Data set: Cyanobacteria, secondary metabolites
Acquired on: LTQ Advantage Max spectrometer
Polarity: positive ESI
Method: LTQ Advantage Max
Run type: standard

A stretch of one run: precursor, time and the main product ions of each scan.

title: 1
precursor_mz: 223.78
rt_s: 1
mz_array: [96.8670,98.9735,113.8608,115.0645,116.0669,125.0241,140.1525,142.9438,146.0612,153.1040,163.0971,167.9826,172.0189,177.0002,180.0814,192.0836,196.0533,200.2091,200.8344,206.0334,207.2579,217.9581]
intensity_array: [21,2,5,4,5,17,8,5,3,3,4,19,4,3,7,3,5,18,100,5,7,4]

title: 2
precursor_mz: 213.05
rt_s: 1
mz_array: [82.9622,84.9506,112.9047,120.9854,128.9976,134.1413,139.0360,143.1132,145.0616,149.0616,153.0702,158.8817,167.0628,171.1029,185.1384,186.0332,195.0450,211.0511]
intensity_array: [11,17,7,13,8,4,25,5,4,33,31,9,25,4,25,18,100,7]

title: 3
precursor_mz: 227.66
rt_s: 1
mz_array: [67.0118,82.9591,88.0390,95.0570,97.0174,109.0663,112.0126,120.9172,130.0625,135.1179,136.0546,137.0342,140.1232,149.1507,159.0881,169.1148,169.7980,171.9969,181.0133,184.1406,187.1407,192.1550,195.9544,199.8505,205.1625,209.1723,212.1825,222.8149]
intensity_array: [6,12,9,16,25,32,6,15,14,38,7,21,8,21,12,8,8,6,17,11,22,14,10,22,10,100,24,7]

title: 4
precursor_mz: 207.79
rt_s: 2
mz_array: [81.0133,99.8948,104.9510,111.0907,119.0361,121.9829,133.1183,135.0746,136.0450,137.1082,138.1221,148.0295,152.0207,179.8724,184.1229,184.8700,189.0042,190.1530,202.8055]
intensity_array: [4,7,13,6,12,10,32,9,3,32,7,63,25,94,9,100,31,66,35]

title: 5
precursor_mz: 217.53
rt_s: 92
mz_array: [69.0178,80.8817,90.8590,107.0604,111.0899,129.0112,129.9194,132.9448,144.8756,146.8878,149.0070,155.0364,157.1304,158.9190,160.9937,172.0474,173.0207,186.1678,189.1607,189.9965,199.0973,200.0630,203.0619]
intensity_array: [2,100,16,2,3,4,4,3,3,9,6,12,10,6,7,2,13,2,3,6,16,4,2]

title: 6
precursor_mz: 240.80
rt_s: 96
mz_array: [162.8601,180.0641]
intensity_array: [100,38]

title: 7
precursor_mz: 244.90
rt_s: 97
mz_array: [90.9061,105.0277,106.9925,116.0455,150.8201,165.0063,166.8997,170.9772,172.0179,174.0928,182.1861,182.8108,183.8745,200.9425,209.1405,213.1368,215.0761,217.0279,226.9784]
intensity_array: [26,7,10,7,19,11,91,6,6,10,12,27,19,32,43,42,5,14,100]

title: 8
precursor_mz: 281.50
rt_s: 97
mz_array: [82.8937,109.1118,135.0424,142.8265,150.1890,154.8182,164.9732,193.2299,194.0768,199.0703,202.8000,205.1405,208.9863,212.8679,214.0162,218.9525,221.0397,221.8935,222.9220,235.1440,238.8229,240.2392,245.9159,252.0747,253.1081,255.8143,263.0812,279.2105]
intensity_array: [100,5,6,15,9,5,44,4,11,5,59,5,4,32,5,8,38,3,70,9,13,17,5,6,23,7,44,12]

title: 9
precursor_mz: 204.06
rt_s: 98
mz_array: [70.0704,82.0564,85.9232,105.0304,109.0864,112.0127,118.0261,120.0628,128.9432,154.0179,160.1229,162.8710,167.8150,172.1505,174.0143,176.1979,180.0833,182.8632,186.0137,189.2104,198.1537]
intensity_array: [5,7,42,17,9,10,6,5,8,5,15,100,7,4,23,39,50,16,15,56,22]

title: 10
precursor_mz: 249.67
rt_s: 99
mz_array: [104.9981,106.9642,109.0685,115.0023,147.0854,151.1347,153.1942,163.8848,164.8440,168.9929,170.9252,171.8003,172.8832,173.8027,177.0526,177.9010,178.9670,186.8593,193.0282,203.2377,204.9143,206.1367,207.0258,213.0788,223.0546,227.8381,231.1443,232.1084]
intensity_array: [12,24,10,28,23,29,23,8,34,66,100,15,11,82,29,14,10,35,94,15,9,32,43,11,26,77,91,21]

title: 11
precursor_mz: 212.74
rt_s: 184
mz_array: [79.0533,83.0865,85.0562,85.9523,94.9996,97.0495,107.1031,109.9021,123.8976,127.9135,140.9766,141.9112,156.9866,165.9919,167.0560,169.9910,177.1700,180.8192,185.1074,186.7932,193.9663,195.1573,196.0375,198.2190,200.9221]
intensity_array: [16,15,5,14,37,29,16,29,13,10,26,5,8,7,41,32,15,19,27,7,18,100,6,5,35]

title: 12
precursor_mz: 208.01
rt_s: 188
mz_array: [71.9135,105.0480,110.9638,120.8465,128.1656,128.9809,132.9582,133.9852,140.0610,149.9665,152.0046,162.1103,166.2030,166.9622,184.2004,184.8651,187.0903,190.0719,191.0108]
intensity_array: [7,33,7,11,7,21,17,18,17,13,100,24,9,26,35,70,21,100,6]
